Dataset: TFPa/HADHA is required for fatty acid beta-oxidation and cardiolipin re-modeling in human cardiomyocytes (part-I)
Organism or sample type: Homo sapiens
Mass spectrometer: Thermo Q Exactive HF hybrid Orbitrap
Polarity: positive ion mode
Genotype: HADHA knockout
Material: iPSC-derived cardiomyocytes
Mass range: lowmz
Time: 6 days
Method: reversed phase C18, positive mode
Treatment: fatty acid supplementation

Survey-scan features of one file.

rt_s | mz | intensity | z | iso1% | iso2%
715 | 866.8537 | 1.6e6 | 1 | 63 | 17
715 | 871.8090 | 6.5e5 | 1 | 75 | 31
715 | 936.9309 | 3.8e5 | 1 | 61 | -
715 | 149.0162 | 3.5e5 | - | - | -
716 | 369.3515 | 1.7e6 | 1 | 34 | 4
716 | 752.7276 | 3.4e5 | 1 | 70 | -
716 | 944.9005 | 2.3e5 | 1 | 62 | -
717 | 132.1382 | 1.1e6 | - | - | -
717 | 130.1614 | 6.9e5 | - | - | -
717 | 214.1120 | 2.1e5 | - | - | -
718 | 822.8273 | 8.2e5 | 1 | 47 | -
718 | 359.0996 | 2.2e5 | - | - | -
718 | 1014.9409 | 5.9e5 | 1 | 91 | 39
718 | 993.8815 | 3.5e5 | 1 | 54 | -
718 | 149.0140 | 2.2e5 | - | - | -
718 | 962.9107 | 1.4e6 | 1 | 59 | 25
718 | 988.9260 | 1.4e6 | 1 | 70 | 28
718 | 967.8658 | 3.3e5 | 1 | 60 | -
718 | 1059.0037 | 2.4e5 | 1 | 48 | -
718 | 200.1919 | 1.9e5 | - | - | -
719 | 936.8952 | 6.4e5 | 1 | 63 | 31
719 | 1032.9880 | 2.3e5 | - | - | -
719 | 256.8205 | 3.1e5 | - | - | -
719 | 214.1087 | 2.7e5 | - | - | -
720 | 130.1536 | 3.3e5 | - | - | -
721 | 224.2007 | 2.1e5 | - | - | -
721 | 1040.9559 | 2.3e5 | - | - | -
721 | 279.1821 | 2.0e5 | - | - | -
722 | 836.8426 | 1.4e6 | 1 | 64 | -
722 | 946.9169 | 3.1e5 | - | - | -
722 | 214.9534 | 2.6e5 | - | - | -
722 | 213.2314 | 2.5e5 | - | - | -
722 | 920.8987 | 6.8e5 | 1 | 57 | -
722 | 894.8827 | 4.3e5 | 1 | 61 | -
722 | 579.2926 | 4.0e5 | - | - | -
722 | 130.1540 | 3.0e5 | - | - | -
722 | 382.2855 | 2.9e5 | - | - | -
722 | 764.5737 | 2.9e5 | - | - | -
722 | 214.1091 | 2.8e5 | - | - | -
722 | 279.1357 | 2.7e5 | - | - | -
723 | 135.0838 | 6.9e5 | - | - | -
723 | 142.0040 | 2.6e5 | - | - | -
724 | 132.1382 | 1.2e6 | - | - | -
724 | 130.1535 | 3.4e5 | - | - | -
725 | 850.8586 | 1.3e6 | 1 | 52 | -
725 | 323.1965 | 1.0e6 | - | - | -
725 | 369.3516 | 1.0e6 | 1 | 27 | -
725 | 464.3733 | 8.3e5 | - | - | -
725 | 532.4393 | 8.1e5 | 1 | 28 | -
725 | 435.3217 | 6.0e5 | - | - | -
725 | 121.0284 | 6.0e5 | - | - | -
725 | 212.0743 | 4.8e5 | - | - | -
725 | 663.4533 | 4.7e5 | 1 | 42 | -
725 | 419.3152 | 4.0e5 | 1 | 24 | -
725 | 1016.9573 | 3.8e5 | 1 | 92 | -
725 | 750.5577 | 3.7e5 | - | - | -
725 | 1066.9522 | 3.2e5 | 1 | 89 | -
725 | 436.3421 | 3.2e5 | - | - | -
725 | 450.3578 | 3.1e5 | - | - | -
725 | 254.8237 | 3.0e5 | - | - | -
725 | 124.0870 | 2.8e5 | - | - | -
725 | 502.3161 | 2.3e5 | 1 | 42 | -
725 | 279.1822 | 2.2e5 | - | - | -
725 | 357.1473 | 2.1e5 | - | - | -
725 | 990.9417 | 6.4e5 | 1 | 93 | -
725 | 338.3415 | 6.3e5 | 1 | 25 | -
725 | 964.9250 | 4.3e5 | 1 | 50 | -
725 | 382.2858 | 3.4e5 | - | - | -
725 | 371.3153 | 3.1e5 | - | - | -
725 | 602.5175 | 2.1e5 | - | - | -
725 | 724.6963 | 1.9e5 | - | - | -
726 | 214.9520 | 2.3e5 | - | - | -
726 | 217.9675 | 2.0e5 | - | - | -
726 | 213.1595 | 2.8e5 | - | - | -
727 | 934.9512 | 2.1e5 | - | - | -
727 | 864.8742 | 1.7e6 | 1 | 59 | -
727 | 130.1624 | 8.3e5 | - | - | -
728 | 214.1445 | 2.0e5 | - | - | -
729 | 216.0945 | 1.0e6 | - | - | -
729 | 135.0838 | 6.6e5 | - | - | -
729 | 130.1532 | 3.7e5 | - | - | -
730 | 214.0775 | 1.3e6 | - | - | -
730 | 878.8897 | 5.9e5 | 1 | 66 | -
730 | 198.1767 | 2.9e5 | - | - | -
730 | 214.0701 | 2.8e5 | - | - | -
731 | 368.2700 | 5.8e5 | - | - | -
731 | 371.2403 | 3.9e5 | - | - | -
731 | 315.2103 | 3.1e5 | - | - | -
731 | 325.2207 | 2.2e5 | - | - | -
731 | 494.4110 | 2.0e5 | - | - | -
732 | 892.9054 | 1.2e6 | 1 | 66 | 20
734 | 214.9549 | 3.4e5 | - | - | -
734 | 210.3150 | 2.3e5 | - | - | -
734 | 213.2293 | 2.1e5 | - | - | -
734 | 371.2404 | 3.5e5 | - | - | -
734 | 906.9199 | 3.2e5 | 1 | 69 | -
735 | 920.9364 | 6.0e5 | 1 | 64 | -
735 | 315.2311 | 1.9e5 | - | - | -
736 | 130.1634 | 9.6e5 | - | - | -
736 | 214.0335 | 3.7e5 | - | - | -
737 | 934.9509 | 2.6e5 | - | - | -
737 | 137.0709 | 2.2e5 | - | - | -
738 | 367.3357 | 9.5e5 | 1 | 33 | -
738 | 1042.9881 | 3.2e5 | - | - | -
738 | 241.2221 | 1.9e5 | - | - | -
738 | 948.9682 | 3.2e5 | - | - | -
738 | 214.1087 | 2.5e5 | - | - | -
738 | 279.1821 | 2.3e5 | - | - | -
739 | 1101.0094 | 4.6e5 | 1 | 94 | -
739 | 130.1533 | 3.8e5 | - | - | -
739 | 214.0705 | 3.3e5 | - | - | -
739 | 465.3770 | 2.5e5 | - | - | -
739 | 132.1382 | 1.3e6 | - | - | -
739 | 506.4203 | 1.9e5 | - | - | -
740 | 159.0110 | 1.7e6 | - | - | -
740 | 167.0339 | 1.3e6 | - | - | -
740 | 192.0735 | 4.4e5 | - | - | -
740 | 218.0844 | 3.3e5 | - | - | -
740 | 243.2107 | 4.0e5 | - | - | -
740 | 432.2379 | 3.5e5 | - | - | -
740 | 1088.0516 | 2.2e5 | - | - | -
741 | 1129.0975 | 2.1e6 | 1 | 88 | 39
741 | 1072.0157 | 5.0e5 | 1 | 80 | 50
741 | 161.1324 | 4.8e5 | - | - | -
741 | 1101.0677 | 4.6e5 | 1 | 89 | 36
741 | 135.1167 | 3.2e5 | - | - | -
741 | 201.0580 | 2.5e5 | - | - | -
741 | 175.1481 | 2.1e5 | - | - | -
741 | 1107.9175 | 2.0e5 | 1 | 101 | -
741 | 751.5612 | 1.9e5 | - | - | -
741 | 253.2407 | 2.2e5 | - | - | -
741 | 408.3109 | 1.9e5 | - | - | -
742 | 145.1780 | 1.9e5 | - | - | -
742 | 217.0885 | 9.9e5 | - | - | -
742 | 214.1473 | 3.9e5 | - | - | -
742 | 214.1018 | 1.4e6 | - | - | -
742 | 232.1194 | 1.2e6 | - | - | -
742 | 130.1614 | 7.4e5 | - | - | -
742 | 301.1945 | 4.4e5 | - | - | -
743 | 279.1409 | 7.6e5 | - | - | -
743 | 214.0313 | 6.2e5 | - | - | -
743 | 210.3126 | 2.0e5 | - | - | -
744 | 352.2482 | 2.3e6 | - | - | -
744 | 247.1665 | 2.6e5 | - | - | -
744 | 339.2361 | 2.4e5 | - | - | -
744 | 279.1819 | 2.0e5 | - | - | -
744 | 211.1936 | 2.7e6 | 1 | 12 | 34
744 | 315.2102 | 2.7e5 | - | - | -
744 | 501.4081 | 1.9e5 | - | - | -
745 | 213.2330 | 2.1e5 | - | - | -
745 | 217.9683 | 2.0e5 | - | - | -
745 | 210.3149 | 1.9e5 | - | - | -
746 | 252.2278 | 1.9e5 | - | - | -
747 | 149.0199 | 1.0e6 | - | - | -
747 | 265.1435 | 7.0e5 | - | - | -
747 | 279.1448 | 6.1e5 | - | - | -
747 | 353.2518 | 5.4e5 | - | - | -
747 | 149.0163 | 5.2e5 | - | - | -
747 | 279.1358 | 2.9e5 | - | - | -
748 | 297.2899 | 2.0e5 | - | - | -
748 | 195.1857 | 2.1e5 | - | - | -
748 | 198.8623 | 2.0e5 | - | - | -
749 | 279.1823 | 2.3e5 | - | - | -
749 | 214.1455 | 2.2e5 | - | - | -
749 | 233.1122 | 4.9e5 | - | - | -
749 | 213.2320 | 2.2e5 | - | - | -
749 | 214.9518 | 2.2e5 | - | - | -
750 | 132.1382 | 1.5e6 | - | - | -
750 | 415.2115 | 3.2e5 | - | - | -
750 | 238.2127 | 2.1e5 | - | - | -
750 | 239.2246 | 5.8e5 | - | - | -
750 | 210.0840 | 5.5e5 | - | - | -
750 | 130.1535 | 4.1e5 | - | - | -
751 | 371.2403 | 3.1e5 | - | - | -
752 | 149.0164 | 4.4e5 | - | - | -
753 | 227.2063 | 7.6e5 | - | - | -
753 | 135.0838 | 7.3e5 | - | - | -
753 | 369.3516 | 7.2e5 | 1 | 24 | -
753 | 225.2091 | 2.1e6 | - | - | -
753 | 279.1735 | 6.0e5 | - | - | -
753 | 283.2744 | 5.9e5 | - | - | -
753 | 382.2857 | 2.6e5 | - | - | -
753 | 201.0582 | 2.2e5 | - | - | -
754 | 158.1539 | 2.4e5 | - | - | -
754 | 258.8180 | 2.3e5 | - | - | -
754 | 602.5173 | 2.2e5 | - | - | -
754 | 281.8426 | 2.4e5 | - | - | -
754 | 283.8398 | 1.9e5 | - | - | -
754 | 338.2326 | 1.3e6 | - | - | -
754 | 256.8206 | 3.7e5 | - | - | -
754 | 342.1914 | 2.3e5 | - | - | -
755 | 381.2830 | 1.7e6 | - | - | -
755 | 279.1771 | 6.7e5 | - | - | -
755 | 480.3956 | 5.0e5 | - | - | -
755 | 151.0274 | 4.5e5 | - | - | -
755 | 371.3155 | 2.6e5 | - | - | -
755 | 357.1471 | 2.6e5 | - | - | -
755 | 506.4202 | 2.4e5 | - | - | -
755 | 279.1822 | 2.3e5 | - | - | -
755 | 359.0996 | 2.0e5 | - | - | -
755 | 214.1087 | 3.0e5 | - | - | -
755 | 206.8938 | 2.4e5 | - | - | -
755 | 282.1676 | 2.2e5 | - | - | -
756 | 130.1535 | 3.9e5 | - | - | -
756 | 502.3159 | 3.5e5 | 1 | 22 | -
756 | 130.1545 | 3.1e5 | - | - | -
756 | 214.1488 | 1.9e5 | - | - | -
757 | 139.1230 | 8.2e5 | - | - | -
757 | 138.0913 | 2.3e5 | - | - | -
757 | 149.0311 | 3.3e5 | - | - | -
757 | 213.2316 | 2.5e5 | - | - | -
757 | 214.9527 | 2.4e5 | - | - | -
757 | 219.0475 | 7.4e5 | 1 | 12 | -
757 | 130.1640 | 4.9e5 | - | - | -
757 | 243.0193 | 3.0e5 | - | - | -
758 | 144.1747 | 1.2e6 | - | - | -
758 | 277.9104 | 5.2e5 | - | - | -
759 | 132.1382 | 1.5e6 | 1 | 13 | -
759 | 130.1648 | 5.1e5 | - | - | -
759 | 254.8237 | 3.6e5 | - | - | -
759 | 198.1767 | 2.2e5 | - | - | -
759 | 125.1074 | 7.2e5 | - | - | -
759 | 335.8686 | 2.6e5 | - | - | -
759 | 226.2122 | 2.4e5 | - | - | -
759 | 345.8975 | 2.9e5 | - | - | -
759 | 208.8911 | 2.1e5 | - | - | -
759 | 262.0504 | 2.0e5 | - | - | -
760 | 129.1022 | 9.5e5 | - | - | -
760 | 153.1386 | 3.5e5 | - | - | -
760 | 184.1444 | 2.2e5 | - | - | -
760 | 132.1383 | 1.5e6 | - | - | -
760 | 206.8939 | 4.1e5 | - | - | -
761 | 156.1131 | 2.0e6 | 1 | 9 | -
761 | 216.9226 | 1.9e6 | - | - | -
761 | 410.8561 | 4.1e5 | - | - | -
761 | 342.8689 | 2.8e5 | - | - | -
761 | 537.3945 | 2.4e5 | - | - | -
761 | 691.4176 | 2.3e5 | - | - | -
761 | 274.8812 | 2.1e5 | - | - | -
761 | 247.1665 | 1.9e6 | 1 | 15 | -
761 | 236.0723 | 1.3e6 | 1 | 14 | -
761 | 129.1023 | 1.0e6 | 1 | 6 | -
761 | 352.8973 | 9.0e5 | - | - | -
761 | 420.8848 | 8.6e5 | - | - | -
761 | 178.0950 | 7.8e5 | - | - | -
761 | 218.9198 | 6.3e5 | - | - | -
761 | 422.8816 | 3.2e5 | - | - | -
761 | 284.9102 | 2.9e5 | - | - | -
761 | 354.8942 | 2.8e5 | - | - | -
761 | 478.8437 | 2.3e5 | - | - | -
761 | 243.9417 | 1.9e5 | - | - | -
762 | 362.9262 | 2.0e6 | - | - | -
762 | 430.9136 | 2.0e6 | - | - | -
762 | 498.9011 | 1.0e6 | - | - | -
762 | 429.2401 | 8.7e5 | 1 | 29 | -
762 | 294.9389 | 8.6e5 | - | - | -
762 | 158.9640 | 8.4e5 | - | - | -
762 | 566.8883 | 7.5e5 | - | - | -
762 | 488.8724 | 7.1e5 | - | - | -
762 | 556.8601 | 6.0e5 | - | - | -
762 | 472.9014 | 4.3e5 | - | - | -
762 | 579.2926 | 4.0e5 | 1 | 37 | -
762 | 608.8767 | 2.9e5 | - | - | -
762 | 540.8892 | 2.9e5 | - | - | -
762 | 140.0682 | 2.5e5 | - | - | -
762 | 185.1149 | 2.2e5 | - | - | -
762 | 300.1446 | 1.8e6 | - | - | -
762 | 242.1206 | 1.3e6 | 1 | 11 | -
762 | 258.0976 | 8.4e5 | - | - | -
762 | 252.0455 | 4.6e5 | - | - | -
762 | 488.9556 | 3.6e5 | - | - | -
762 | 187.0575 | 1.2e6 | 1 | 16 | -
762 | 284.9934 | 8.9e5 | - | - | -
762 | 146.1652 | 6.6e5 | - | - | -
762 | 200.0737 | 6.1e5 | - | - | -
762 | 420.9681 | 4.8e5 | - | - | -
762 | 203.2227 | 2.6e5 | - | - | -
762 | 332.9155 | 2.2e5 | - | - | -
762 | 218.1208 | 2.0e5 | - | - | -
763 | 128.9535 | 1.2e6 | - | - | -
763 | 198.9566 | 9.8e5 | - | - | -
763 | 264.9282 | 4.3e5 | - | - | -
763 | 188.9278 | 2.9e5 | - | - | -
763 | 160.1807 | 2.4e5 | - | - | -
763 | 436.3418 | 1.9e5 | - | - | -
763 | 164.9205 | 5.5e5 | - | - | -
763 | 198.1766 | 2.4e5 | - | - | -
764 | 258.1497 | 3.0e5 | - | - | -
764 | 430.9138 | 6.1e5 | - | - | -
764 | 420.8849 | 3.5e5 | - | - | -
764 | 189.0732 | 2.0e5 | - | - | -
765 | 214.1087 | 2.2e5 | - | - | -
769 | 141.0004 | 2.4e6 | - | - | -
